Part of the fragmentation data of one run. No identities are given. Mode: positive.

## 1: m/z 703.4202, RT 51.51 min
```
177.1564  8
207.8039  4
221.2498  9
229.7972  7
251.7818  12
265.2341  8
273.8625  7
309.2816  7
317.8846  6
339.3870  9
353.3636  5
354.7431  5
376.8569  7
383.4658  7
399.0127  6
420.7810  5
471.5698  5
560.0649  5
569.1729  47
569.9808  7
649.9322  9
650.6091  6
672.2342  10
673.2337  7
684.8551  5
685.4929  6
694.0660  100
694.8679  61
```

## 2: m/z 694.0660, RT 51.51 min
```
221.1790  25
229.8313  17
265.2685  15
273.8102  25
309.3227  10
317.6876  8
339.2448  12
353.2174  10
355.1128  12
376.7440  13
377.7173  5
382.8301  6
398.8964  8
450.2184  6
530.6738  5
547.2016  8
552.6774  6
559.8985  5
560.9579  15
569.1193  100
570.0340  9
574.7332  7
584.3740  6
594.6583  7
628.2611  11
649.9496  28
650.7141  9
672.1189  12
```

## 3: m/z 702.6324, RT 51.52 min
```
177.1843  16
221.2460  21
229.7940  16
251.8226  18
265.2740  15
282.2936  9
295.7610  14
309.2975  12
317.8893  11
339.4075  17
354.9998  21
376.9713  22
383.2833  11
398.6651  14
399.4740  12
538.0585  9
560.6098  13
569.1357  100
569.9620  10
650.1899  24
672.3271  23
673.2968  10
679.4907  9
683.5455  8
684.8661  8
685.8052  12
693.9883  97
694.7267  55
```

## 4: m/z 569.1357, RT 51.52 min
```
177.2244  61
199.1749  24
230.0271  39
243.1930  24
251.7982  21
273.7426  68
287.2425  20
309.3831  17
310.3667  18
316.7578  12
317.7041  17
339.7364  17
353.3398  14
383.7592  50
397.2408  13
398.2588  17
431.0281  21
441.4181  17
459.4065  14
516.3702  25
525.1019  67
537.8724  16
538.7598  15
546.7767  46
547.8546  32
551.4412  16
560.6232  100
561.5652  13
```

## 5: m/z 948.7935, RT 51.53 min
```
247.2796  12
360.3278  9
459.4804  7
587.6379  5
606.4588  21
677.5936  11
700.6575  7
765.6682  6
771.6274  26
822.3687  10
857.7192  7
859.4507  17
860.2246  8
870.6137  7
878.7681  15
879.6956  7
895.7727  100
897.2049  6
898.0259  25
901.8423  6
905.3702  5
907.2480  9
908.1877  6
929.6396  6
930.9686  16
932.0169  10
935.6777  19
946.9336  5
```

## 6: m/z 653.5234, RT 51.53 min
```
133.1732  6
177.2214  10
207.8911  7
221.1434  9
269.1758  8
273.7652  16
285.3182  6
305.7573  6
327.8710  19
329.3301  10
349.7521  15
350.4227  6
371.9516  12
373.3452  8
393.7060  10
406.3377  7
547.1231  62
548.1263  8
591.7228  6
601.2914  19
623.2634  14
633.7686  6
635.2193  21
636.4545  18
637.5352  8
644.9901  100
645.7008  43
651.5778  6
```

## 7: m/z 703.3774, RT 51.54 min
```
177.2224  7
221.1664  11
243.2940  6
265.2213  8
273.8202  17
282.3104  4
309.2891  7
317.8903  6
339.2818  8
353.3068  4
355.0884  7
377.0000  11
383.4234  9
398.7153  6
405.8741  4
471.8400  5
493.9259  5
559.6718  5
569.1946  51
570.0989  10
628.3798  5
649.9349  10
650.7988  7
672.2944  14
685.5654  7
694.0175  100
694.7326  69
695.7891  5
```

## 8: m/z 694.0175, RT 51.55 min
```
221.2301  30
228.7779  9
229.7881  11
251.8728  20
265.2361  11
295.3513  18
309.3792  12
371.7553  13
376.7300  22
377.3985  11
383.3142  12
397.2718  11
398.7880  15
399.3943  8
442.7380  9
471.5347  11
506.3409  9
547.4941  12
550.6016  10
560.2142  10
569.0314  100
570.0301  14
584.3078  9
608.5363  9
649.8914  14
652.5396  17
672.3096  50
682.3630  8
```

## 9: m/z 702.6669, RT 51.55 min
```
177.2031  19
221.1801  18
251.8209  24
265.2628  12
309.1947  12
317.8498  10
326.3903  7
339.3343  18
353.3102  12
354.7855  14
377.0393  20
383.2729  17
398.9125  13
420.8716  11
471.6588  8
494.1399  8
569.1489  95
570.0942  11
575.0023  7
628.3152  7
650.0371  18
650.8235  16
672.2648  27
683.6173  8
684.9178  7
685.7184  12
693.9909  100
694.7286  53
```

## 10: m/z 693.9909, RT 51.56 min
```
177.2223  17
199.1810  26
207.7663  12
221.1799  9
228.8001  7
251.7278  16
258.2881  8
295.7916  12
326.2717  11
333.1342  7
352.9572  9
355.2321  26
376.8784  12
383.2076  11
397.6737  8
398.9442  15
432.3664  7
441.9908  7
506.6182  11
515.5912  8
546.8029  8
552.4141  9
569.0352  100
569.9004  15
628.1016  14
647.5114  10
650.0970  40
671.9134  17
```

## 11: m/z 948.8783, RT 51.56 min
```
247.2300  11
486.5339  7
587.4539  8
606.3204  7
607.4692  7
700.4625  6
771.5703  28
772.5391  6
822.2801  12
843.4741  6
857.3044  6
859.1799  15
860.0413  27
860.7812  7
870.6772  8
878.8264  12
879.8738  9
881.9041  6
895.6876  100
897.9571  28
898.8416  6
907.2620  6
926.4102  7
929.6430  8
931.1586  18
935.6708  27
937.9127  8
946.3691  7
```

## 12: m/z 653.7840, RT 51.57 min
```
177.1467  3
221.1891  4
265.2407  4
269.1637  5
296.2225  2
305.9651  4
309.2551  3
327.8331  8
328.8698  4
349.8858  11
371.8050  9
373.2838  5
374.3588  3
393.6805  5
406.2453  3
415.7199  3
547.1206  29
548.0857  7
601.1331  9
623.1481  7
624.1194  3
634.2648  3
635.3386  12
636.2855  11
637.5078  6
643.9728  3
645.1667  100
646.2179  7
```

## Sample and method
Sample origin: Natrarchaeobius chitinivorans
Instrument: LTQ XL
Preparation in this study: Freeze-dried biomass extracted by modified Bligh-Dyer, redissolved in hexane:isopropanol:water, analysed by normal-phase HPLC-ion trap MS (LTQ XL).
Study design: Intact polar lipids of halo(alkali)philic archaea from hypersaline lakes were profiled, one run per strain. The design is a survey of lipid composition across species, with no experimental treatment.
Setting: hypersaline lake isolate
Material: archaeal biomass lipid extract
Data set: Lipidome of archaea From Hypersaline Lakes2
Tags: amylolytic natronoarchaea, sulfur-respiring haloarchaea, hypersaline lakes, lipids, archaea
